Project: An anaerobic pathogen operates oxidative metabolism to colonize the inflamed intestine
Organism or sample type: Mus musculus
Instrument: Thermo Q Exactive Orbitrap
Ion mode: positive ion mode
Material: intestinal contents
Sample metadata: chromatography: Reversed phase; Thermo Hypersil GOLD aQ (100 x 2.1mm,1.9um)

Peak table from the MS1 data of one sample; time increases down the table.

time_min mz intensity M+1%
0.38 106.0863 8.7e5 -
0.39 118.0861 2.8e6 -
0.41 106.0863 9.3e5 -
0.42 113.9637 1.1e6 -
0.43 118.0862 2.7e6 -
0.44 118.0862 2.9e6 -
0.44 85.0846 1.5e6 -
0.45 141.9587 1.2e6 -
0.48 106.0863 8.1e5 -
0.49 85.0847 1.4e6 -
0.50 118.0862 2.9e6 -
0.51 106.0863 9.1e5 -
0.51 118.0862 2.9e6 -
0.55 134.0812 8.0e5 -
0.55 85.0846 1.5e6 -
0.55 113.9636 1.1e6 -
0.57 98.5122 1.5e6 -
0.57 118.0861 3.0e6 -
0.57 141.9587 1.2e6 -
0.59 85.0845 1.6e6 -
0.60 106.0863 9.2e5 -
0.61 118.0861 3.0e6 -
0.61 85.0847 1.5e6 -
0.61 113.9636 1.1e6 -
0.62 85.0845 1.6e6 -
0.62 98.5122 1.5e6 -
0.66 118.0861 3.1e6 -
0.66 85.0846 1.4e6 -
0.66 106.0863 9.3e5 -
0.68 118.0861 2.9e6 -
0.68 85.0845 1.6e6 -
0.71 98.5122 1.4e6 -
0.72 85.0846 1.5e6 -
0.73 141.9587 1.2e6 -
0.74 118.0861 3.0e6 -
0.74 85.0845 1.6e6 -
0.75 106.0863 9.4e5 -
0.76 98.5122 1.4e6 -
0.77 106.0863 9.2e5 -
0.79 98.5122 1.3e6 -
0.80 129.1386 8.2e5 -
0.80 98.5122 1.2e6 -
0.84 118.0862 2.3e6 -
0.84 275.2078 8.2e5 -
0.85 110.0086 3.7e6 -
0.85 73.5318 3.2e6 -
0.85 128.0193 2.4e6 -
0.85 83.5363 5.7e6 -
0.85 94.0454 5.7e6 -
0.85 90.5262 5.3e6 -
0.85 82.0143 4.7e6 -
0.85 81.5211 4.1e6 -
0.86 83.0392 3.8e6 -
0.86 79.0182 2.8e6 -
0.86 91.5427 4.4e6 -
0.86 168.0255 2.4e6 -
0.87 202.1914 1.8e6 14
0.87 123.0403 8.2e6 -
0.87 74.0334 5.6e6 -
0.87 84.0118 4.3e6 -
0.87 129.0199 4.2e6 -
0.87 129.1386 4.2e6 -
0.87 138.1076 2.4e6 -
0.87 112.1120 2.2e6 13
0.87 308.2178 1.6e6 -
0.88 92.0428 1.2e6 -
0.89 95.0441 6.5e6 -
0.89 195.6211 4.1e6 -
0.89 92.5414 1.5e6 -
0.89 72.0808 1.2e6 -
0.89 202.6289 9.2e5 -
0.89 92.0431 1.8e6 -
0.89 89.5453 1.3e6 -
0.89 113.9637 1.2e6 -
0.89 92.5226 1.1e6 -
0.89 130.5220 9.3e5 -
0.89 312.9203 8.7e5 -
0.90 200.9731 3.0e6 -
0.90 149.9529 2.5e6 -
0.90 190.9794 1.5e6 -
0.90 103.0505 1.3e6 -
0.90 171.0434 9.4e5 -
0.90 144.9570 8.6e5 -
0.90 209.6241 7.8e5 -
0.90 95.5458 7.7e5 -
0.90 224.9898 4.3e6 -
0.90 216.9507 3.9e6 17
0.90 102.9704 3.6e6 -
0.90 86.9931 3.4e6 -
0.90 218.9837 3.2e6 -
0.90 84.0384 3.0e6 -
0.90 280.9931 2.7e6 12
0.90 124.0412 2.3e6 -
0.90 182.9625 1.8e6 -
0.90 353.9468 1.7e6 31
0.90 97.9915 1.7e6 -
0.90 75.0324 1.5e6 -
0.90 71.5295 1.3e6 -
0.90 255.9441 1.3e6 -
0.90 105.0033 1.2e6 -
0.90 129.9792 1.1e6 -
0.90 156.5927 1.1e6 -
0.90 184.9856 1.1e6 -
0.90 145.0095 1.0e6 -
0.90 185.0235 1.0e6 -
0.90 152.0325 1.0e6 -
0.90 263.9331 9.8e5 -
0.90 127.0027 9.3e5 -
0.90 170.0467 9.0e5 -
0.90 73.0278 8.9e5 -
0.90 286.9584 8.8e5 -
0.90 439.9323 8.2e5 -
0.90 425.9518 8.1e5 45
0.90 171.9917 7.7e5 -
0.90 71.0291 8.7e6 -
0.90 95.0441 8.0e6 -
0.90 143.9969 6.5e6 -
0.90 243.0003 5.1e6 -
0.90 146.0299 3.6e6 13
0.90 129.5943 2.4e6 -
0.90 423.9546 1.6e6 -
0.90 88.0235 1.6e6 -
0.90 200.1030 1.2e6 -
0.90 80.0347 1.2e6 -
0.90 219.9844 1.1e6 -
0.90 282.0057 1.1e6 -
0.90 182.9853 1.1e6 -
0.90 156.0142 1.1e6 -
0.90 424.9555 8.5e5 -
0.90 171.1003 8.4e5 -
0.91 74.0333 8.9e6 -
0.91 169.0459 6.4e6 5
0.91 257.9771 3.9e6 14
0.91 91.0279 3.6e6 -
0.91 84.0380 3.1e6 -
0.91 72.0279 1.7e6 -
0.91 240.9671 1.4e6 26
0.91 185.9835 1.4e6 -
0.91 70.5143 1.2e6 -
0.91 228.6138 1.1e6 -
0.91 136.0082 1.0e6 -
0.91 192.9764 1.0e6 -
0.91 398.9058 9.5e5 40
0.91 153.9485 9.3e5 -
0.91 202.9706 9.2e5 -
0.91 330.9308 8.0e5 -
0.91 84.0118 7.5e6 -
0.91 94.5457 6.9e6 -
0.91 101.0253 4.8e6 -
0.91 86.9931 3.0e6 -
0.91 139.5273 2.1e6 -
0.91 142.5896 2.1e6 -
0.91 118.0348 1.7e6 -
0.91 119.0140 1.4e6 -
0.91 99.5124 1.1e6 -
0.91 309.9743 9.5e5 -
0.91 91.0145 9.0e5 -
0.91 201.9739 8.9e5 -
0.91 72.0090 8.5e5 -
0.91 147.5161 8.3e5 -
0.91 140.9617 8.3e5 -
0.92 99.5313 5.5e6 -
0.92 283.0261 1.4e6 -
0.92 94.5439 1.1e6 -
0.92 88.9530 8.8e5 -
0.92 244.9978 8.0e5 -
0.92 129.0202 8.1e6 -
0.92 83.0151 6.0e6 -
0.92 198.9401 4.4e6 13
0.92 214.9176 1.9e6 -
0.92 268.9478 1.4e6 -
0.92 129.5762 8.3e5 -
0.92 265.9301 8.3e5 -
0.92 304.9596 8.0e5 -
0.93 301.1506 1.0e6 -
0.93 204.5851 1.0e6 -
0.93 102.5709 8.8e5 -
0.93 218.1500 2.6e6 -
0.93 248.1605 1.7e6 -
0.93 261.1557 1.6e6 -
0.93 141.9587 1.5e6 -
0.93 275.1713 1.1e6 -
0.93 220.9812 7.8e5 -
0.94 152.0387 6.7e6 -
0.94 309.1656 6.3e6 14
0.94 204.1344 4.1e6 9
0.94 117.5760 1.1e6 -
0.94 89.5071 1.0e6 -
0.94 100.0113 9.4e5 -
0.94 141.0510 8.7e5 -
0.94 244.1292 8.1e5 -
0.94 133.0972 3.7e6 6
0.94 234.1449 2.6e6 -
0.94 163.1078 1.2e6 -
0.94 215.0876 9.7e5 -
0.94 168.0769 2.5e6 -
0.94 116.0706 2.3e6 -
0.94 129.1022 1.0e6 -
0.95 129.0217 5.0e6 -
0.95 90.9770 4.4e6 -
0.95 156.0769 3.3e6 -
0.95 129.0226 1.3e6 -
0.95 160.0843 1.2e6 -
0.95 251.1601 1.2e6 -
0.95 92.0439 1.2e6 -
0.95 232.1405 9.6e5 -
0.95 238.1550 1.2e6 -
0.96 215.0878 1.4e6 -
0.96 318.9374 1.6e6 33
0.96 131.5736 1.1e6 -
0.96 266.9275 1.0e6 -
0.96 386.9246 9.6e5 26
0.96 291.9764 8.4e5 -
0.97 204.9572 5.5e6 13
0.97 220.9347 2.2e6 -
0.97 152.9472 1.2e6 -
0.97 237.0697 1.0e6 -
0.97 334.9152 9.2e5 -
0.97 177.9962 9.0e5 -
0.97 454.9123 8.3e5 29
0.97 272.9444 4.9e6 14
0.97 288.9183 1.6e6 11
0.97 340.9319 2.9e6 14
0.97 408.9193 2.4e6 17
0.97 288.9221 1.5e6 -
0.97 424.8935 1.2e6 16
0.97 544.8943 1.1e6 21
0.97 356.9056 1.0e6 -
0.97 155.0792 7.8e5 -
0.98 476.9068 1.7e6 20
0.98 161.1286 1.1e6 -
0.98 612.8818 9.1e5 -
0.98 492.8811 8.9e5 -
0.98 169.0949 5.1e6 7
0.98 191.0768 5.0e6 7
0.98 331.1475 8.4e5 -
0.99 327.0515 2.3e6 9
0.99 259.0642 1.8e6 -
0.99 531.0141 9.4e5 -
0.99 854.8123 9.4e5 -
0.99 463.0265 8.4e5 -
0.99 430.9139 7.6e6 8
0.99 498.9012 5.1e6 9
0.99 566.8888 3.5e6 11
0.99 582.8627 3.1e6 -
0.99 634.8762 2.3e6 12
0.99 650.8501 2.2e6 11
0.99 702.8635 1.9e6 -
0.99 718.8375 1.8e6 11
0.99 770.8509 1.3e6 -
0.99 207.0508 1.3e6 -
0.99 786.8249 1.2e6 -
0.99 395.0391 1.0e6 -
0.99 343.0255 1.0e6 -
0.99 734.8115 9.7e5 -
0.99 190.1632 9.2e5 -
0.99 838.8385 8.3e5 -
1.00 446.8877 6.1e6 9
1.00 514.8753 4.1e6 8
1.00 598.8367 1.4e6 -
1.00 666.8240 1.1e6 17
1.00 355.0576 9.5e5 -
1.00 287.0702 9.4e5 -
1.00 378.9003 7.8e6 5
1.00 294.9390 7.7e6 6
1.00 310.9128 7.0e6 4
1.00 174.9382 4.1e6 -
1.00 394.8743 2.8e6 -
1.00 462.8616 2.8e6 7
1.00 530.8493 1.7e6 -
1.00 82.0269 1.0e6 -
1.00 260.8976 7.7e5 -
1.01 189.1599 9.0e6 -
1.01 197.1011 5.9e6 7
1.01 258.8995 5.2e6 -
1.01 246.1812 4.9e6 -
1.01 106.9506 4.3e6 -
1.01 219.0830 4.0e6 8
1.01 122.9245 3.9e6 -
1.01 326.8867 2.3e6 -
1.01 156.1497 2.2e6 11
1.01 235.0568 1.5e6 -
1.01 190.9120 1.5e6 -
1.01 227.9549 1.4e6 -
1.01 268.1631 1.1e6 -
1.01 274.8733 8.3e5 -
1.01 188.1759 8.4e6 9
1.01 266.1598 2.6e6 11
1.01 352.8975 2.4e6 -
1.01 213.0749 1.9e6 -
1.01 436.8589 1.9e6 -
1.01 420.8848 1.9e6 -
1.01 504.8464 1.5e6 -
1.01 202.0687 1.4e6 -
1.01 488.8726 1.3e6 -
1.01 556.8600 1.1e6 -
1.01 572.8340 9.2e5 -
1.01 384.8453 8.8e5 -
1.01 255.9781 8.6e5 -
1.01 640.8211 7.9e5 -
1.01 438.8560 7.9e5 -
1.01 452.8328 7.8e5 -
1.01 260.1970 7.7e5 -
1.01 216.9228 5.9e6 -
1.01 162.6166 5.4e6 -
1.01 357.2495 5.1e6 17
1.01 232.8967 4.4e6 -
1.01 80.9484 3.5e6 -
1.01 368.8715 2.3e6 -
1.01 218.9198 1.8e6 -
1.01 284.9101 1.6e6 -
1.01 234.8938 1.5e6 -
1.01 112.8956 1.4e6 -
1.01 288.2281 1.4e6 -
1.01 248.8706 1.3e6 -
1.01 300.8840 1.2e6 -
1.01 82.9454 1.2e6 -
1.02 302.2438 7.7e6 16
1.02 120.1019 3.6e6 -
1.02 265.1118 3.3e6 -
1.02 96.9220 2.2e6 -
1.02 370.2312 1.3e6 -
1.02 218.0427 1.1e6 -
1.02 199.9907 9.4e5 -
1.02 267.9780 8.2e5 -
1.02 120.0032 1.2e6 -
1.03 170.0424 7.2e6 8
1.03 219.0267 5.5e6 9
1.03 187.1260 3.6e6 -
1.03 186.0738 1.5e6 -
1.03 150.0139 1.4e6 -
1.03 164.0295 1.3e6 -
1.03 306.1036 1.0e6 -
1.03 281.9937 1.0e6 -
1.03 271.0400 8.9e5 -
1.03 229.9803 8.9e5 -
1.03 192.0244 5.0e6 -
1.03 233.0423 3.0e6 -
1.03 178.0088 2.5e6 -
1.03 214.0063 2.4e6 -
1.03 169.9859 1.9e6 -
1.03 207.9984 1.7e6 -
1.03 381.0792 1.5e6 -
1.03 341.1431 1.4e6 -
1.03 235.0301 1.2e6 -
1.03 285.0556 1.2e6 -
1.03 193.9827 1.0e6 -
1.03 309.0582 8.8e5 -
1.04 191.0663 7.4e6 -
1.04 169.0585 3.5e6 -
1.04 105.1041 3.4e6 -
1.04 284.1216 3.0e6 -
1.04 156.0268 2.4e6 -
1.04 155.0428 1.9e6 -
1.04 245.0744 1.7e6 -
1.04 233.0632 1.6e6 -
1.04 293.0843 1.5e6 -
1.04 144.6178 1.5e6 -
1.04 185.0324 1.5e6 -
1.04 395.0951 1.1e6 -
1.04 328.1866 1.1e6 -
1.04 152.0319 1.1e6 -
1.04 142.0476 1.1e6 -
1.04 152.0222 9.7e5 -
1.04 265.0894 9.1e5 -
1.04 133.0596 8.1e5 -
1.04 543.1322 7.8e5 -
1.04 179.1285 8.6e6 18
1.04 213.0482 5.6e6 -
1.04 187.1260 4.9e6 18
1.04 527.1584 3.6e6 22
1.04 259.1401 3.5e6 -
1.04 365.1055 3.3e6 12
1.04 284.0852 3.3e6 -
1.04 329.2182 3.0e6 16
1.04 270.0696 2.6e6 -
1.04 198.0850 2.5e6 -
1.04 244.1656 2.4e6 -
1.04 205.0684 2.3e6 -
1.04 373.2445 2.3e6 -
1.04 274.1873 2.3e6 -
1.04 309.1655 2.2e6 -
1.04 379.1210 2.1e6 -
1.04 146.0812 2.1e6 -
1.04 689.2110 1.8e6 31
1.04 317.1456 1.8e6 -
1.04 338.2203 1.7e6 -
1.04 289.1505 1.6e6 -
1.04 123.5942 1.6e6 -
1.04 358.1219 1.5e6 -
1.04 219.0476 1.4e6 -
1.04 335.0947 1.4e6 -
1.04 186.0165 1.4e6 -
1.04 188.0353 1.2e6 -
1.04 225.1234 1.2e6 -
1.04 189.0370 1.2e6 -
1.04 347.1672 1.1e6 -
1.04 298.1373 1.1e6 -
1.04 504.1799 1.1e6 -
1.04 137.5975 1.1e6 -
